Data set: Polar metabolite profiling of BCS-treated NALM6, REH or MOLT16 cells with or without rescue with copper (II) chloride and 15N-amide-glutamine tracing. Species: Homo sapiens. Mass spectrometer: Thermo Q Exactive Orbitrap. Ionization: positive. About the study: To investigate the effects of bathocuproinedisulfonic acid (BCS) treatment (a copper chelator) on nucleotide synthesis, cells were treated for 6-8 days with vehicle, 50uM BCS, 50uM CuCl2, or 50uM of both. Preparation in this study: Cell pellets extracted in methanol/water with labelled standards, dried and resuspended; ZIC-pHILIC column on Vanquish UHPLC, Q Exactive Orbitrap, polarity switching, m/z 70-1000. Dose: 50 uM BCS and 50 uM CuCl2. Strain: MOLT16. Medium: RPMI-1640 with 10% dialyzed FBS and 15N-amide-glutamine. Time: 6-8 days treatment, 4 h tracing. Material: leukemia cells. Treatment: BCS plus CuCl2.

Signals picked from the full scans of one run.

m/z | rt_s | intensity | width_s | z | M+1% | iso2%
156.081 | 142 | 1.9e5 | 7 | - | - | -
128.107 | 142 | 1.6e5 | 20 | - | - | -
260.063 | 144 | 4.2e5 | 13 | - | - | -
460.082 | 145 | 8.9e5 | 10 | 1 | 31 | -
220.072 | 145 | 7.8e5 | 19 | - | - | -
432.085 | 145 | 6.0e5 | 12 | - | - | -
198.149 | 145 | 5.8e5 | 7 | - | - | -
365.007 | 145 | 5.5e5 | 6 | - | - | -
256.175 | 145 | 5.0e5 | 12 | - | - | -
196.097 | 145 | 4.1e5 | 10 | - | - | -
529.049 | 145 | 4.0e5 | 10 | - | - | -
136.062 | 145 | 3.7e5 | 10 | - | - | -
216.123 | 145 | 3.2e5 | 13 | - | - | -
178.098 | 145 | 2.6e5 | 44 | - | - | -
302.195 | 145 | 2.5e5 | 15 | - | - | -
555.042 | 145 | 2.5e5 | 9 | - | - | -
164.082 | 145 | 2.4e5 | 18 | - | - | -
219.057 | 145 | 2.4e5 | 64 | - | - | -
221.170 | 145 | 1.7e5 | 34 | - | - | -
791.621 | 145 | 1.5e5 | 53 | - | - | -
151.087 | 147 | 8.4e5 | 20 | - | - | -
147.055 | 147 | 7.7e5 | 10 | - | - | -
338.097 | 147 | 6.1e5 | 10 | - | - | -
439.027 | 147 | 3.9e5 | 15 | - | - | -
261.086 | 147 | 3.8e5 | 13 | - | - | -
347.081 | 147 | 3.4e5 | 41 | - | - | -
405.139 | 147 | 3.3e5 | 19 | - | - | -
437.075 | 147 | 3.3e5 | 7 | - | - | -
283.072 | 147 | 2.7e5 | 13 | - | - | -
435.150 | 147 | 2.7e5 | 28 | - | - | -
393.158 | 147 | 2.7e5 | 19 | - | - | -
310.110 | 147 | 2.6e5 | 76 | - | - | -
211.046 | 147 | 2.5e5 | 44 | - | - | -
398.046 | 147 | 2.5e5 | 13 | - | - | -
870.991 | 148 | 7.5e5 | 9 | 1 | 37 | -
404.074 | 148 | 7.1e5 | 10 | - | - | -
135.055 | 148 | 4.2e5 | 26 | - | - | -
150.079 | 148 | 4.1e5 | 13 | - | - | -
280.092 | 148 | 4.0e5 | 9 | - | - | -
283.029 | 148 | 3.8e5 | 47 | - | - | -
85.398 | 148 | 3.8e5 | 18 | - | - | -
81.506 | 148 | 3.4e5 | 19 | - | - | -
378.074 | 148 | 2.3e5 | 89 | - | - | -
309.107 | 148 | 2.1e5 | 56 | - | - | -
123.092 | 148 | 1.9e5 | 51 | - | - | -
798.592 | 148 | 1.9e5 | 13 | - | - | -
361.049 | 148 | 1.8e5 | 9 | - | - | -
89.842 | 148 | 1.7e5 | 12 | - | - | -
506.086 | 148 | 1.6e5 | 15 | - | - | -
84.396 | 148 | 1.3e5 | 6 | - | - | -
776.603 | 148 | 1.2e5 | 22 | - | - | -
586.123 | 150 | 4.6e5 | 18 | - | - | -
119.060 | 150 | 2.7e5 | 32 | - | - | -
131.061 | 150 | 2.2e5 | 18 | - | - | -
234.077 | 150 | 1.9e5 | 63 | - | - | -
128.071 | 150 | 1.3e5 | 28 | - | - | -
213.099 | 151 | 3.1e5 | 13 | - | - | -
101.071 | 151 | 2.4e5 | 13 | - | - | -
355.171 | 151 | 2.3e5 | 10 | - | - | -
282.278 | 151 | 1.4e5 | 20 | - | - | -
87.735 | 151 | 1.2e5 | 23 | - | - | -
194.085 | 151 | 1.2e5 | 12 | - | - | -
168.079 | 153 | 5.4e5 | 23 | - | - | -
413.125 | 153 | 4.5e5 | 10 | - | - | -
193.078 | 153 | 2.7e5 | 15 | - | - | -
208.108 | 153 | 2.6e5 | 32 | - | - | -
461.010 | 153 | 2.5e5 | 16 | - | - | -
178.159 | 153 | 2.0e5 | 114 | - | - | -
760.651 | 153 | 1.8e5 | 9 | - | - | -
81.618 | 153 | 1.7e5 | 25 | - | - | -
814.684 | 153 | 1.2e5 | 12 | - | - | -
164.067 | 153 | 1.2e5 | 19 | - | - | -
249.086 | 154 | 5.3e5 | 19 | - | - | -
241.081 | 154 | 4.4e5 | 22 | - | - | -
208.016 | 154 | 3.4e5 | 12 | - | - | -
341.140 | 154 | 3.1e5 | 10 | - | - | -
271.055 | 154 | 2.9e5 | 19 | - | - | -
181.026 | 154 | 2.7e5 | 23 | - | - | -
226.082 | 154 | 2.6e5 | 19 | - | - | -
370.045 | 156 | 3.0e5 | 16 | - | - | -
300.288 | 156 | 1.9e5 | 31 | - | - | -
179.082 | 156 | 1.5e5 | 54 | - | - | -
202.181 | 156 | 1.3e5 | 16 | - | - | -
568.991 | 156 | 1.3e5 | 15 | - | - | -
221.092 | 157 | 4.3e5 | 23 | - | - | -
300.070 | 157 | 4.3e5 | 22 | - | - | -
167.076 | 157 | 4.0e5 | 22 | - | - | -
194.081 | 157 | 2.5e5 | 16 | - | - | -
247.088 | 157 | 1.7e5 | 22 | - | - | -
138.092 | 159 | 2.6e5 | 31 | - | - | -
322.102 | 159 | 2.2e5 | 42 | - | - | -
478.091 | 159 | 1.8e5 | 44 | - | - | -
285.107 | 160 | 1.7e5 | 102 | - | - | -
302.242 | 160 | 1.7e5 | 13 | - | - | -
721.503 | 160 | 1.6e5 | 13 | - | - | -
423.150 | 160 | 1.2e5 | 12 | - | - | -
431.035 | 161 | 6.8e5 | 32 | - | - | -
168.123 | 161 | 5.3e5 | 21 | - | - | -
524.082 | 161 | 3.8e5 | 19 | - | - | -
373.062 | 161 | 2.9e5 | 26 | - | - | -
89.060 | 161 | 2.0e5 | 29 | - | - | -
100.076 | 161 | 1.5e5 | 12 | - | - | -
95.060 | 163 | 5.9e5 | 19 | - | - | -
543.067 | 163 | 4.3e5 | 23 | - | - | -
295.091 | 163 | 4.2e5 | 50 | - | - | -
225.087 | 164 | 4.9e5 | 45 | - | - | -
110.024 | 164 | 2.8e5 | 25 | - | - | -
227.103 | 164 | 2.0e5 | 103 | - | - | -
163.112 | 164 | 1.7e5 | 66 | - | - | -
88.022 | 164 | 1.5e5 | 22 | - | - | -
183.102 | 164 | 1.4e5 | 10 | - | - | -
298.096 | 166 | 4.0e5 | 28 | - | - | -
421.134 | 166 | 1.2e5 | 12 | - | - | -
283.091 | 167 | 6.1e5 | 34 | - | - | -
171.048 | 167 | 2.6e5 | 31 | - | - | -
425.074 | 167 | 2.5e5 | 13 | - | - | -
368.069 | 167 | 1.9e5 | 16 | - | - | -
128.107 | 167 | 1.5e5 | 118 | - | - | -
264.107 | 167 | 1.3e5 | 10 | - | - | -
506.086 | 167 | 1.3e5 | 16 | - | - | -
228.070 | 169 | 2.4e5 | 28 | - | - | -
228.048 | 170 | 1.5e5 | 21 | - | - | -
237.911 | 170 | 1.5e5 | 12 | - | - | -
240.152 | 170 | 1.0e5 | 13 | - | - | -
627.531 | 170 | 1.0e5 | 24 | - | - | -
233.914 | 172 | 6.8e5 | 23 | - | - | -
196.061 | 172 | 4.1e5 | 100 | - | - | -
265.070 | 172 | 2.1e5 | 15 | - | - | -
281.076 | 172 | 1.7e5 | 9 | - | - | -
208.154 | 172 | 1.4e5 | 19 | - | - | -
237.087 | 172 | 1.3e5 | 9 | - | - | -
206.066 | 173 | 4.0e5 | 23 | - | - | -
524.099 | 173 | 2.9e5 | 38 | - | - | -
388.056 | 173 | 2.6e5 | 34 | - | - | -
117.102 | 173 | 1.5e5 | 67 | - | - | -
164.144 | 173 | 1.1e5 | 23 | - | - | -
235.913 | 175 | 5.3e5 | 23 | - | - | -
278.074 | 175 | 3.7e5 | 25 | - | - | -
137.082 | 175 | 2.8e5 | 13 | - | - | -
118.050 | 175 | 2.6e5 | 12 | - | - | -
152.082 | 175 | 2.3e5 | 18 | - | - | -
125.082 | 175 | 1.9e5 | 28 | - | - | -
409.015 | 175 | 1.6e5 | 7 | - | - | -
148.087 | 175 | 1.5e5 | 38 | - | - | -
131.061 | 175 | 1.3e5 | 16 | - | - | -
128.052 | 176 | 3.7e5 | 13 | - | - | -
103.955 | 176 | 3.0e5 | 32 | - | - | -
278.112 | 178 | 5.3e5 | 31 | - | - | -
299.086 | 178 | 3.7e5 | 44 | - | - | -
324.063 | 178 | 2.1e5 | 47 | - | - | -
190.061 | 178 | 2.1e5 | 18 | - | - | -
371.107 | 178 | 2.0e5 | 67 | - | - | -
475.074 | 178 | 1.8e5 | 10 | - | - | -
391.074 | 178 | 1.7e5 | 19 | - | - | -
188.129 | 178 | 1.5e5 | 35 | - | - | -
210.087 | 178 | 1.5e5 | 15 | - | - | -
198.096 | 178 | 1.4e5 | 22 | - | - | -
363.025 | 179 | 8.4e5 | 18 | - | - | -
323.032 | 179 | 8.1e5 | 19 | - | - | -
229.070 | 179 | 4.7e5 | 47 | - | - | -
355.062 | 179 | 2.6e5 | 19 | - | - | -
378.998 | 179 | 2.2e5 | 18 | - | - | -
292.091 | 179 | 1.4e5 | 12 | - | - | -
182.093 | 179 | 1.3e5 | 19 | - | - | -
337.102 | 181 | 6.4e5 | 53 | - | - | -
250.118 | 181 | 5.0e5 | 37 | - | - | -
332.330 | 181 | 3.0e5 | 41 | - | - | -
170.118 | 181 | 3.0e5 | 31 | - | - | -
233.092 | 181 | 2.0e5 | 26 | - | - | -
90.055 | 181 | 1.6e5 | 12 | - | - | -
365.094 | 181 | 1.2e5 | 22 | - | - | -
114.055 | 182 | 7.8e5 | 19 | - | - | -
555.109 | 182 | 5.5e5 | 38 | - | - | -
396.084 | 182 | 5.3e5 | 31 | - | - | -
576.088 | 182 | 4.5e5 | 22 | - | - | -
358.069 | 182 | 2.5e5 | 21 | - | - | -
267.097 | 182 | 2.2e5 | 76 | - | - | -
761.987 | 182 | 1.8e5 | 25 | - | - | -
664.456 | 182 | 1.6e5 | 77 | - | - | -
339.081 | 183 | 3.0e5 | 32 | - | - | -
185.045 | 183 | 2.9e5 | 23 | - | - | -
352.058 | 183 | 1.9e5 | 19 | - | - | -
194.085 | 183 | 1.1e5 | 13 | - | - | -
253.081 | 185 | 2.7e5 | 61 | - | - | -
239.085 | 185 | 2.6e5 | 31 | - | - | -
72.044 | 185 | 1.2e5 | 23 | - | - | -
296.123 | 185 | 1.2e5 | 21 | - | - | -
199.072 | 185 | 1.0e5 | 7 | - | - | -
132.066 | 186 | 7.3e5 | 29 | - | - | -
297.107 | 186 | 4.1e5 | 54 | - | - | -
274.091 | 186 | 1.2e5 | 18 | - | - | -
88.022 | 186 | 1.2e5 | 19 | - | - | -
218.083 | 186 | 1.2e5 | 9 | - | - | -
246.169 | 188 | 5.7e5 | 21 | - | - | -
141.066 | 188 | 5.6e5 | 50 | - | - | -
180.113 | 188 | 3.0e5 | 23 | - | - | -
239.102 | 188 | 1.9e5 | 35 | - | - | -
199.145 | 188 | 1.1e5 | 13 | - | - | -
304.299 | 189 | 6.9e5 | 44 | 1 | 27 | -
211.072 | 189 | 2.2e5 | 89 | - | - | -
547.061 | 189 | 2.1e5 | 32 | - | - | -
294.108 | 189 | 2.0e5 | 41 | - | - | -
338.134 | 189 | 1.9e5 | 35 | - | - | -
312.114 | 189 | 1.9e5 | 57 | - | - | -
148.097 | 189 | 1.6e5 | 16 | - | - | -
198.096 | 189 | 1.3e5 | 6 | - | - | -
289.102 | 189 | 1.1e5 | 15 | - | - | -
340.112 | 191 | 9.1e5 | 31 | 1 | 17 | -
130.086 | 191 | 3.4e5 | 50 | - | - | -
335.084 | 191 | 1.7e5 | 10 | - | - | -
501.135 | 194 | 2.0e5 | 23 | - | - | -
164.067 | 194 | 1.4e5 | 44 | - | - | -
140.071 | 194 | 1.4e5 | 23 | - | - | -
498.880 | 195 | 4.8e5 | 34 | - | - | -
266.113 | 195 | 4.1e5 | 25 | - | - | -
196.108 | 195 | 3.2e5 | 23 | - | - | -
414.113 | 195 | 2.3e5 | 18 | - | - | -
443.092 | 195 | 1.4e5 | 32 | - | - | -
158.081 | 195 | 1.3e5 | 56 | - | - | -
126.055 | 197 | 4.8e5 | 28 | - | - | -
327.117 | 197 | 4.5e5 | 39 | - | - | -
303.070 | 197 | 2.3e5 | 18 | - | - | -
185.083 | 197 | 1.7e5 | 12 | - | - | -
254.113 | 197 | 1.6e5 | 19 | - | - | -
217.071 | 197 | 1.4e5 | 16 | - | - | -
147.077 | 197 | 1.1e5 | 10 | - | - | -
140.082 | 198 | 7.6e5 | 6 | - | - | -
97.076 | 198 | 7.5e5 | 7 | - | - | -
156.066 | 198 | 5.4e5 | 110 | - | - | -
167.094 | 198 | 2.5e5 | 21 | - | - | -
184.108 | 198 | 2.5e5 | 15 | - | - | -
182.093 | 198 | 2.0e5 | 17 | - | - | -
128.071 | 198 | 2.0e5 | 82 | - | - | -
190.108 | 198 | 2.0e5 | 35 | - | - | -
268.128 | 198 | 1.9e5 | 43 | - | - | -
257.113 | 198 | 1.6e5 | 39 | - | - | -
354.128 | 198 | 1.4e5 | 51 | - | - | -
158.118 | 198 | 1.2e5 | 32 | - | - | -
193.159 | 198 | 1.2e5 | 19 | - | - | -
224.103 | 198 | 1.2e5 | 6 | - | - | -
116.071 | 198 | 1.1e5 | 35 | - | - | -
311.086 | 200 | 4.0e5 | 32 | - | - | -
316.065 | 200 | 2.3e5 | 48 | - | - | -
185.101 | 200 | 2.3e5 | 9 | - | - | -
243.112 | 200 | 1.9e5 | 16 | - | - | -
681.478 | 200 | 1.5e5 | 92 | - | - | -
184.085 | 200 | 1.3e5 | 29 | - | - | -
164.144 | 200 | 1.1e5 | 18 | - | - | -
207.074 | 201 | 6.4e5 | 15 | - | - | -
139.087 | 201 | 4.7e5 | 26 | - | - | -
484.901 | 201 | 2.0e5 | 42 | - | - | -
343.129 | 201 | 1.4e5 | 6 | - | - | -
200.184 | 201 | 1.3e5 | 22 | - | - | -
329.097 | 203 | 5.3e5 | 16 | - | - | -
187.072 | 203 | 1.7e5 | 25 | - | - | -
226.119 | 203 | 1.6e5 | 22 | - | - | -
281.139 | 203 | 1.6e5 | 102 | - | - | -
153.066 | 204 | 3.1e5 | 92 | - | - | -
328.063 | 204 | 2.6e5 | 15 | - | - | -
483.908 | 204 | 2.1e5 | 38 | - | - | -
222.097 | 204 | 2.1e5 | 25 | - | - | -
284.123 | 204 | 1.9e5 | 32 | - | - | -
218.066 | 204 | 1.9e5 | 31 | - | - | -
522.028 | 204 | 1.3e5 | 35 | - | - | -
204.123 | 205 | 2.6e5 | 26 | - | - | -
318.081 | 205 | 2.0e5 | 22 | - | - | -
123.092 | 205 | 1.4e5 | 19 | - | - | -
271.044 | 205 | 1.4e5 | 22 | - | - | -
245.065 | 205 | 1.3e5 | 10 | - | - | -
199.145 | 205 | 1.1e5 | 29 | - | - | -
103.058 | 205 | 8.9e4 | 15 | - | - | -
214.071 | 207 | 6.0e5 | 71 | - | - | -
100.039 | 207 | 2.4e5 | 19 | - | - | -
277.218 | 207 | 2.2e5 | 35 | - | - | -
926.821 | 207 | 1.2e5 | 13 | - | - | -
310.052 | 207 | 1.2e5 | 9 | - | - | -
905.591 | 207 | 9.7e4 | 9 | - | - | -
165.066 | 208 | 4.0e5 | 29 | - | - | -
124.039 | 208 | 3.0e5 | 31 | - | - | -
185.084 | 208 | 2.7e5 | 22 | - | - | -
169.061 | 208 | 2.3e5 | 45 | - | - | -
187.097 | 208 | 2.1e5 | 28 | - | - | -
882.868 | 208 | 1.6e5 | 16 | - | - | -
118.123 | 208 | 1.4e5 | 15 | - | - | -
662.019 | 208 | 1.3e5 | 13 | - | - | -
594.041 | 210 | 5.4e5 | 22 | 1 | 27 | -
152.071 | 210 | 3.6e5 | 17 | - | - | -
186.090 | 210 | 3.2e5 | 22 | - | - | -
532.016 | 210 | 2.9e5 | 28 | - | - | -
480.948 | 210 | 2.5e5 | 61 | - | - | -
768.982 | 210 | 2.3e5 | 20 | - | - | -
910.847 | 211 | 7.3e5 | 23 | 1 | 42 | 37
905.891 | 211 | 5.8e5 | 23 | 1 | 47 | 42
156.077 | 211 | 3.1e5 | 22 | - | - | -
216.019 | 211 | 2.1e5 | 10 | - | - | -
113.067 | 211 | 1.8e5 | 9 | - | - | -
235.069 | 211 | 1.8e5 | 15 | - | - | -
900.856 | 211 | 1.4e5 | 16 | - | - | -
442.912 | 211 | 1.4e5 | 41 | - | - | -
194.118 | 211 | 1.2e5 | 32 | - | - | -
894.848 | 213 | 4.7e5 | 19 | 1 | 32 | -
548.011 | 213 | 3.6e5 | 23 | - | - | -
323.103 | 213 | 2.2e5 | 12 | - | - | -
461.358 | 213 | 1.8e5 | 99 | - | - | -
138.066 | 213 | 1.1e5 | 13 | - | - | -
467.910 | 214 | 5.6e5 | 26 | - | - | -
235.007 | 214 | 4.5e5 | 17 | - | - | -
232.154 | 214 | 3.0e5 | 29 | - | - | -
269.112 | 214 | 2.7e5 | 41 | - | - | -
97.102 | 214 | 1.6e5 | 26 | - | - | -
193.078 | 214 | 1.5e5 | 25 | - | - | -
287.123 | 214 | 1.4e5 | 32 | - | - | -
278.086 | 214 | 1.1e5 | 7 | - | - | -
159.077 | 216 | 8.9e5 | 65 | - | - | -
468.903 | 216 | 5.7e5 | 29 | - | - | -
111.055 | 216 | 5.4e5 | 29 | - | - | -
685.015 | 216 | 3.8e5 | 23 | - | - | -
260.112 | 216 | 3.4e5 | 17 | - | - | -
115.039 | 216 | 2.4e5 | 25 | - | - | -
572.009 | 216 | 2.0e5 | 15 | - | - | -
328.076 | 216 | 1.7e5 | 38 | - | - | -
97.652 | 216 | 1.4e5 | 12 | - | - | -
174.076 | 217 | 6.8e5 | 78 | - | - | -
234.133 | 217 | 3.4e5 | 46 | - | - | -
114.068 | 217 | 2.5e5 | 17 | - | - | -
599.057 | 217 | 2.3e5 | 26 | - | - | -
211.169 | 217 | 1.1e5 | 9 | - | - | -
269.046 | 219 | 5.9e5 | 16 | - | - | -
150.055 | 219 | 3.2e5 | 23 | - | - | -
244.100 | 219 | 2.1e5 | 36 | - | - | -
896.846 | 219 | 2.0e5 | 17 | - | - | -
268.049 | 219 | 1.9e5 | 12 | - | - | -
188.092 | 219 | 1.8e5 | 83 | - | - | -
164.056 | 219 | 1.7e5 | 17 | - | - | -
782.599 | 219 | 1.5e5 | 49 | - | - | -
113.023 | 219 | 1.4e5 | 38 | - | - | -
536.098 | 219 | 1.1e5 | 12 | - | - | -
453.161 | 219 | 1.1e5 | 32 | - | - | -
202.071 | 220 | 4.4e5 | 32 | - | - | -
144.066 | 220 | 3.6e5 | 47 | - | - | -
284.294 | 220 | 2.4e5 | 70 | - | - | -
877.913 | 220 | 1.9e5 | 25 | - | - | -
150.103 | 220 | 1.4e5 | 33 | - | - | -
823.638 | 220 | 1.2e5 | 13 | - | - | -
422.977 | 220 | 1.2e5 | 9 | - | - | -
359.107 | 221 | 6.0e5 | 25 | - | - | -
399.102 | 221 | 3.4e5 | 46 | - | - | -
84.509 | 221 | 2.7e5 | 26 | - | - | -
199.027 | 221 | 2.3e5 | 19 | - | - | -
382.069 | 221 | 1.8e5 | 41 | - | - | -
748.574 | 221 | 1.4e5 | 13 | - | - | -
127.050 | 221 | 1.3e5 | 20 | - | - | -
242.066 | 221 | 1.2e5 | 25 | - | - | -
254.084 | 221 | 1.2e5 | 16 | - | - | -
268.128 | 221 | 1.0e5 | 16 | - | - | -
81.394 | 221 | 1.0e5 | 13 | - | - | -
127.087 | 224 | 9.0e5 | 28 | - | - | -
269.076 | 224 | 4.4e5 | 113 | - | - | -
412.935 | 224 | 3.8e5 | 52 | - | - | -
364.008 | 224 | 1.7e5 | 17 | - | - | -
294.115 | 224 | 1.4e5 | 39 | - | - | -
369.002 | 224 | 1.3e5 | 20 | - | - | -
448.232 | 224 | 1.3e5 | 9 | - | - | -
837.612 | 224 | 8.9e4 | 10 | - | - | -
262.091 | 226 | 3.1e5 | 38 | - | - | -
523.956 | 226 | 2.8e5 | 33 | - | - | -
272.087 | 226 | 1.7e5 | 19 | - | - | -
247.088 | 227 | 1.4e5 | 42 | - | - | -
260.083 | 227 | 1.3e5 | 53 | - | - | -
341.096 | 229 | 5.1e5 | 67 | - | - | -
234.097 | 229 | 3.0e5 | 25 | - | - | -
246.060 | 229 | 2.1e5 | 39 | - | - | -
793.589 | 229 | 1.3e5 | 14 | - | - | -
178.050 | 229 | 1.2e5 | 19 | - | - | -
289.102 | 229 | 1.2e5 | 17 | - | - | -
90.547 | 229 | 1.2e5 | 6 | - | - | -
179.082 | 229 | 1.1e5 | 14 | - | - | -
123.081 | 229 | 9.6e4 | 16 | - | - | -
783.602 | 229 | 9.2e4 | 9 | - | - | -
336.108 | 230 | 2.6e5 | 46 | - | - | -
349.067 | 230 | 1.2e5 | 9 | - | - | -
272.076 | 230 | 1.1e5 | 14 | - | - | -
445.935 | 232 | 3.1e5 | 35 | - | - | -
194.045 | 232 | 1.1e5 | 26 | - | - | -
140.071 | 232 | 1.0e5 | 14 | - | - | -
175.090 | 232 | 1.0e5 | 23 | - | - | -
255.097 | 233 | 4.4e5 | 32 | - | - | -
487.005 | 233 | 3.5e5 | 56 | - | - | -
306.006 | 233 | 2.5e5 | 20 | - | - | -
157.170 | 233 | 1.3e5 | 22 | - | - | -
252.107 | 234 | 4.2e5 | 20 | - | - | -
216.106 | 234 | 4.0e5 | 61 | - | - | -
154.050 | 234 | 2.9e5 | 29 | - | - | -
90.546 | 234 | 1.4e5 | 71 | - | - | -
283.078 | 234 | 1.2e5 | 33 | - | - | -
168.089 | 234 | 1.2e5 | 32 | - | - | -
388.086 | 234 | 1.1e5 | 12 | - | - | -
506.256 | 234 | 1.1e5 | 12 | - | - | -
445.952 | 236 | 8.4e5 | 52 | - | - | -
182.091 | 236 | 1.5e5 | 33 | - | - | -
